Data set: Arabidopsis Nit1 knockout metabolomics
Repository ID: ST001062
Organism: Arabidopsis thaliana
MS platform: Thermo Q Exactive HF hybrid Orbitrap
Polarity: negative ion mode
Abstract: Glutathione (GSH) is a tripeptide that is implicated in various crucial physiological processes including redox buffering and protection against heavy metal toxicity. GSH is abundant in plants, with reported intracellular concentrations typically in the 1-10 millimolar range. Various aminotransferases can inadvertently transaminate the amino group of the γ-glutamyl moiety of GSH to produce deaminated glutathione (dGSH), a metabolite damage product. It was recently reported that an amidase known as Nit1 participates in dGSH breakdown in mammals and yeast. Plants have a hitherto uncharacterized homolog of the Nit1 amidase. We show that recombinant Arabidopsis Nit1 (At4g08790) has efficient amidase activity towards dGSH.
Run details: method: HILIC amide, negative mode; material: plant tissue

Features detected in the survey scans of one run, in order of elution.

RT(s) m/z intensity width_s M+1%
548 133.033 1.9e6 4 -
548 230.007 1.3e6 3 -
548 411.021 7.9e5 2 -
548 362.037 5.1e5 7 -
548 250.093 4.5e5 3 -
549 280.036 1.9e6 5 -
549 158.924 1.6e6 5 -
549 233.150 1.6e6 3 -
549 475.990 1.4e6 9 -
549 378.013 6.9e5 8 -
549 285.122 5.3e5 2 -
549 573.967 4.8e5 9 -
549 297.083 4.7e5 3 -
549 439.086 4.0e5 3 -
549 481.076 3.9e5 2 -
549 405.092 3.2e5 3 -
549 579.053 2.8e5 2 -
550 128.034 2.0e6 4 -
550 390.901 1.3e6 7 -
550 142.974 9.3e5 6 -
550 274.105 6.7e5 2 -
550 294.928 6.1e5 5 -
550 73.231 3.1e5 5 -
551 91.002 1.9e6 4 -
551 182.012 2.3e6 3 -
551 164.956 2.8e5 9 -
551 176.926 4.7e6 3 -
551 172.061 1.8e6 3 9
551 96.965 1.2e6 4 -
551 96.961 7.0e5 4 -
552 513.123 1.1e6 3 20
552 461.152 6.2e5 3 24
552 426.013 3.2e5 2 -
552 358.056 3.2e5 3 -
552 96.952 1.1e6 7 -
552 96.959 8.3e5 3 -
552 194.998 5.7e5 3 -
552 254.070 4.1e5 3 -
552 216.928 4.0e5 14 -
552 104.034 3.8e5 10 -
552 352.047 2.8e5 3 -
553 473.151 1.1e6 3 21
553 571.129 3.3e5 2 -
554 140.011 5.8e5 12 -
554 304.992 3.1e5 3 -
555 314.906 9.2e5 9 -
555 412.883 7.2e5 8 -
555 406.076 4.2e5 8 19
555 75.007 3.4e5 5 -
556 308.099 1.0e6 8 12
556 196.894 4.9e5 7 -
556 261.073 3.7e5 4 -
556 301.020 9.3e5 7 15
556 398.026 7.9e5 5 13
556 159.964 7.5e5 8 -
556 319.031 6.8e5 12 -
556 273.025 4.8e5 10 -
556 140.982 2.9e5 3 -
557 91.002 1.8e6 7 -
557 293.045 1.8e6 3 15
557 201.051 3.4e5 6 -
557 263.041 3.0e5 4 10
558 276.988 1.2e6 3 5
558 115.002 6.9e5 2 -
558 300.049 1.2e6 6 -
558 252.039 1.0e6 4 7
558 275.089 7.4e5 2 10
558 203.067 5.0e5 3 6
558 134.017 4.6e5 4 11
559 128.034 2.0e6 10 -
559 101.023 9.5e5 11 -
559 209.030 5.0e5 7 -
559 129.018 4.5e5 5 6
559 111.008 3.7e5 7 -
559 263.017 3.6e5 14 -
559 455.991 3.3e5 3 -
559 225.004 3.3e5 8 -
559 291.084 2.9e5 6 -
559 105.018 2.8e5 5 -
560 154.974 2.8e6 3 2
561 204.999 5.5e5 8 -
562 231.932 6.2e5 8 -
562 537.063 6.2e5 3 -
562 325.024 3.6e5 2 -
562 341.109 4.1e6 3 12
562 221.030 2.1e6 5 9
562 203.019 3.6e5 6 -
562 195.033 3.1e5 7 -
562 223.046 9.0e5 7 10
562 151.006 6.7e5 2 -
562 129.018 6.0e5 9 -
562 88.039 5.1e5 3 -
563 115.003 2.2e6 4 4
563 134.016 1.5e6 3 -
563 507.157 8.1e5 2 -
563 474.147 4.9e5 2 -
563 254.015 4.7e5 2 -
563 135.017 4.0e5 3 -
563 475.131 3.0e5 1 -
563 543.170 3.0e5 1 -
563 128.034 2.0e6 5 -
563 496.179 5.2e5 2 23
563 515.221 4.8e5 2 -
564 149.045 2.8e6 4 6
564 179.055 2.3e6 4 9
564 154.998 2.3e6 4 6
564 271.082 1.8e6 4 7
564 156.077 1.7e6 2 9
564 209.066 1.4e6 4 10
564 135.029 1.1e6 4 -
564 163.060 9.0e5 3 -
564 619.306 8.8e5 3 24
564 105.018 7.4e5 4 -
564 282.065 3.9e5 2 -
564 87.007 3.9e5 32 -
564 193.035 3.4e5 16 -
564 174.040 3.0e5 5 -
564 142.998 2.9e5 4 -
564 104.034 2.9e5 26 -
564 174.101 2.2e6 3 5
564 521.328 2.1e6 3 24
564 236.100 1.5e6 3 8
564 253.057 1.1e6 3 12
564 584.324 1.1e6 3 27
564 393.222 1.1e6 2 18
564 567.334 1.1e6 3 27
564 445.193 7.5e5 3 14
564 695.441 6.0e5 3 33
564 410.212 5.6e5 3 8
564 241.092 3.6e5 4 -
564 99.008 2.8e5 3 -
565 135.048 1.2e6 4 3
565 356.171 2.8e5 4 -
566 607.247 3.7e5 2 -
566 78.958 8.3e5 7 -
566 146.965 6.7e5 5 -
566 355.088 5.5e5 2 -
566 71.012 3.3e5 25 -
567 91.002 1.9e6 24 -
567 241.012 1.4e6 2 8
567 254.015 5.8e5 11 -
567 135.017 2.9e5 3 -
567 503.162 9.7e5 2 22
567 669.211 7.7e5 3 33
567 677.275 6.7e5 3 28
567 637.183 5.9e5 2 28
567 699.221 4.0e5 2 -
567 636.200 3.5e5 3 -
567 62.907 3.3e5 2 -
567 763.193 3.0e5 2 32
567 61.019 2.8e5 2 -
568 601.140 1.3e6 3 24
568 231.932 7.1e5 4 -
568 184.985 6.1e5 6 -
568 191.055 3.1e5 16 -
568 135.029 1.1e6 2 -
568 273.038 7.7e5 3 8
569 147.029 1.8e6 12 -
569 149.045 1.2e6 5 -
569 274.105 5.9e5 2 9
569 145.097 3.5e6 3 7
569 282.065 3.2e5 2 -
570 115.003 2.0e6 10 -
570 135.029 1.7e6 12 -
570 223.046 1.2e6 14 -
570 129.018 1.1e6 4 -
570 151.006 1.1e6 9 5
570 101.023 9.4e5 7 -
570 175.024 6.9e5 19 -
570 89.023 4.6e5 13 -
570 112.984 4.3e5 4 -
570 334.126 4.2e5 2 -
570 205.035 4.0e5 16 -
570 159.964 4.0e5 12 -
570 176.935 3.3e5 6 -
571 247.057 3.8e5 3 -
572 146.965 1.5e6 3 -
572 194.946 5.5e5 7 -
572 201.088 3.0e5 3 -
572 134.016 9.7e5 5 2
572 294.083 6.6e5 7 -
573 131.082 3.2e6 3 5
573 258.038 2.5e6 2 6
573 149.045 8.8e5 18 -
573 271.105 2.9e5 4 -
574 111.008 5.2e5 2 -
574 357.000 6.6e5 6 -
574 260.089 4.4e5 4 10
575 112.984 4.7e5 7 -
576 289.033 2.2e6 3 7
576 129.018 1.1e6 7 -
576 202.119 3.2e5 2 -
576 204.999 3.1e5 14 4
576 159.029 3.1e5 18 -
576 519.053 3.0e5 4 -
576 207.014 2.9e5 18 5
576 78.958 4.3e5 4 -
576 459.136 4.3e5 2 25
577 422.088 1.2e6 3 15
577 115.003 8.0e5 2 -
578 115.002 1.1e6 11 -
579 404.105 3.8e6 2 12
579 387.115 3.0e6 2 14
579 341.109 1.2e6 2 12
579 439.086 8.2e5 2 13
579 203.019 8.6e5 17 -
579 134.016 6.7e5 13 -
579 179.019 4.9e5 17 7
579 342.088 4.5e5 3 16
579 357.104 4.2e5 13 -
580 112.984 4.7e5 5 -
580 536.113 3.6e5 2 29
581 261.073 1.3e6 16 10
581 129.018 1.1e6 3 6
581 662.103 8.7e5 2 28
581 540.054 5.7e5 2 16
581 288.084 5.7e5 5 12
581 325.078 6.3e5 4 12
581 418.084 4.2e5 4 -
581 453.066 3.0e5 4 12
583 519.053 4.5e6 3 16
583 615.119 1.2e6 3 20
583 135.029 1.2e6 4 -
583 357.000 8.6e5 4 7
583 319.031 7.6e5 14 14
583 322.018 7.1e5 4 8
583 399.046 6.1e5 2 -
583 481.060 5.7e5 2 12
583 112.936 2.7e5 2 -
583 469.060 3.8e5 3 16
584 96.968 2.4e6 4 -
584 111.008 7.9e5 8 -
584 500.102 7.6e5 2 20
584 78.958 3.9e5 8 -
584 301.020 3.3e5 5 -
584 275.125 2.9e5 2 -
584 355.088 3.3e6 5 12
584 198.017 6.4e5 5 3
585 593.090 1.6e6 2 18
585 689.156 3.9e5 2 -
585 667.127 1.8e6 2 21
585 469.033 6.8e5 2 -
585 132.029 5.9e5 2 -
585 83.264 3.5e5 2 -
586 334.975 1.9e6 3 8
586 447.004 1.7e6 2 12
586 298.930 8.9e5 2 -
586 372.967 5.4e5 2 -
586 114.932 2.3e6 3 -
586 322.975 1.2e6 3 -
586 375.017 4.5e5 3 -
586 113.935 4.2e5 2 -
587 146.965 4.5e5 2 -
587 308.996 2.9e5 3 -
587 96.968 2.0e6 6 -
587 101.023 9.8e5 5 -
588 269.055 3.1e6 3 7
588 112.984 5.1e5 5 -
588 134.017 5.1e5 2 -
588 643.174 3.5e5 4 24
589 111.008 1.1e6 3 6
589 184.985 2.5e6 5 5
589 606.075 2.0e6 2 20
589 115.002 9.2e5 3 5
589 129.018 7.1e5 3 -
589 293.052 4.4e5 4 -
590 302.136 5.8e5 5 16
590 174.955 3.0e5 19 -
590 289.116 1.2e6 2 -
590 260.125 5.8e5 2 -
591 306.998 5.2e5 2 -
591 96.696 4.5e5 2 -
592 195.926 4.5e6 4 -
592 97.958 3.9e6 2 -
592 95.803 5.0e5 3 -
592 198.927 4.0e5 4 -
592 178.912 3.7e5 3 -
592 191.645 3.2e5 3 -
592 198.294 3.1e5 3 -
593 216.909 2.9e6 7 -
593 128.034 1.8e6 4 -
593 79.956 7.2e5 3 -
593 198.918 5.9e5 4 -
593 98.135 5.0e5 4 -
593 549.053 4.4e5 2 -
593 314.877 4.2e5 7 -
593 232.883 4.1e5 7 -
593 259.840 3.1e5 4 -
594 535.038 5.0e5 2 -
594 79.956 4.4e5 2 -
595 218.905 3.2e5 6 -
595 336.859 3.0e5 4 -
595 91.002 2.0e6 23 -
596 128.034 1.5e6 2 -
597 96.968 8.6e5 5 -
597 165.040 3.8e6 3 7
597 282.953 3.7e6 2 -
597 184.985 1.6e6 4 6
597 115.002 5.7e5 3 -
597 147.029 5.6e5 3 -
597 149.044 4.8e5 2 -
597 231.931 3.6e5 3 -
597 154.998 3.4e5 3 -
597 135.029 3.3e5 3 -
598 318.998 1.9e6 2 10
598 306.998 1.3e6 2 -
598 195.050 1.0e6 3 8
598 209.030 9.8e5 3 -
598 101.023 9.2e5 17 7
598 288.987 8.5e5 2 -
598 221.030 7.0e5 2 -
598 259.013 6.6e5 2 -
598 359.040 6.3e5 2 -
598 111.008 6.3e5 2 -
598 173.008 5.5e5 3 -
598 261.073 5.5e5 2 -
598 293.019 3.9e5 1 -
598 304.982 3.6e5 2 -
598 247.046 3.8e5 2 -
598 319.031 3.4e5 2 -
599 259.022 6.5e5 3 -
599 517.141 3.7e5 5 20
599 418.043 1.2e6 3 16
600 114.988 4.3e6 4 3
600 164.934 6.5e5 4 15
600 130.983 2.7e6 3 13
600 324.105 1.2e6 3 19
600 284.125 1.0e6 3 15
600 386.939 6.1e5 3 37
600 115.988 5.1e5 4 8
601 70.997 2.8e5 4 -
601 306.939 3.3e6 4 24
601 100.932 3.4e5 4 -
601 165.939 3.1e5 5 18
601 148.968 2.7e5 5 10
601 146.965 2.9e6 2 -
603 182.929 4.8e5 4 13
603 425.081 4.1e5 2 16
604 146.965 4.2e6 3 -
604 214.879 4.1e5 3 -
604 241.899 4.1e5 3 -
605 112.984 4.0e5 6 -
605 135.029 3.3e5 1 -
606 195.050 3.2e6 3 7
606 275.041 2.9e6 3 12
606 111.008 2.7e6 2 5
606 209.030 1.9e6 2 6
606 319.031 1.9e6 3 11
606 261.073 1.4e6 2 11
606 173.008 1.2e6 3 7
606 147.029 1.1e6 2 5
606 293.052 1.0e6 2 12
606 221.030 1.0e6 2 7
606 132.029 8.2e5 3 5
606 115.003 7.6e5 9 6
606 249.062 6.0e5 2 10
606 175.024 5.9e5 13 10
606 87.007 5.7e5 3 -
606 209.066 5.4e5 2 6
606 179.055 5.2e5 5 7
606 633.114 5.1e5 3 47
606 149.045 4.4e5 13 -
606 207.051 3.9e5 4 10
606 157.013 3.7e5 3 -
606 67.905 3.4e5 2 -
606 301.020 3.4e5 5 13
606 154.998 3.3e5 13 -
606 247.046 3.2e5 3 -
606 185.008 3.2e5 2 -
606 205.035 3.0e5 3 -
607 115.002 4.6e5 3 10
607 554.124 6.1e5 2 20
608 111.008 1.1e6 5 -
608 254.015 6.6e5 20 -
609 146.965 3.4e6 3 -
610 96.968 8.9e5 15 -
610 146.965 3.7e6 2 -
613 517.141 2.8e5 2 25
614 133.013 3.5e6 3 -
614 146.965 4.6e6 3 -
614 112.984 4.9e5 8 -
614 115.003 2.9e5 3 -
615 100.932 3.8e5 2 -
616 243.899 2.9e5 9 -
616 115.002 2.8e5 2 -
616 133.013 3.2e6 3 -
616 111.008 6.4e5 3 -
618 209.949 3.2e6 11 12
618 101.023 8.5e5 14 -
618 112.984 5.1e5 10 -
619 96.959 5.2e5 6 -
621 96.968 6.7e5 6 -
621 208.936 2.2e6 8 -
621 191.946 1.0e6 34 3
621 192.958 7.9e5 7 12
622 304.914 1.1e6 12 5
622 178.948 3.9e5 13 5
623 224.909 4.5e5 51 -
623 197.889 3.1e5 13 -
623 338.895 3.0e5 18 -
